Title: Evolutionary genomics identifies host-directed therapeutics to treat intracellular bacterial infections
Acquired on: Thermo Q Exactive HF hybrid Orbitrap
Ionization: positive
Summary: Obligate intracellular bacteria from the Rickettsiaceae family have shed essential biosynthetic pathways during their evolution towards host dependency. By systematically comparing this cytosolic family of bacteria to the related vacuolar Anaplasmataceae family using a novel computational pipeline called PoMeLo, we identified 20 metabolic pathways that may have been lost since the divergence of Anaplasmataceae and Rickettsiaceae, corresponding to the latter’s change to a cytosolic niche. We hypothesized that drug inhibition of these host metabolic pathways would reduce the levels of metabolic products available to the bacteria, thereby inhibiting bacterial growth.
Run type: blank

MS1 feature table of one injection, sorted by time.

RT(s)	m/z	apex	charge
629	383.3310	1.4e5	-
630	884.8542	3.6e5	-
630	797.7415	2.4e5	-
630	572.5542	2.1e5	-
630	228.4692	2.1e5	-
630	380.3370	1.8e5	-
630	712.4864	1.7e5	-
630	300.2015	1.5e5	-
630	228.2321	1.5e5	-
630	786.7003	1.4e5	-
630	362.1937	1.3e5	-
630	234.0971	1.1e5	-
630	869.8188	3.3e5	-
630	322.2851	2.5e5	-
630	829.3666	2.2e5	-
630	562.4016	2.1e5	-
630	628.4996	1.9e5	-
630	800.7171	1.8e5	-
630	524.3063	1.7e5	-
630	239.1489	1.7e5	-
630	273.1671	1.5e5	-
631	849.7245	2.1e5	-
631	576.4172	2.0e5	-
631	327.0778	1.9e5	-
631	224.9654	1.9e5	-
631	907.8506	1.7e5	-
631	314.1467	1.5e5	-
631	315.2310	1.2e5	-
631	903.7449	4.1e5	-
631	358.3676	2.4e5	-
631	827.7839	2.1e5	-
631	228.4751	2.0e5	-
631	921.7369	1.9e5	-
631	955.9374	1.9e5	-
631	412.2541	1.7e5	-
631	831.7567	1.6e5	-
631	228.7203	1.5e5	-
631	224.9708	1.3e5	-
632	493.4080	3.2e5	-
632	478.4468	2.4e5	-
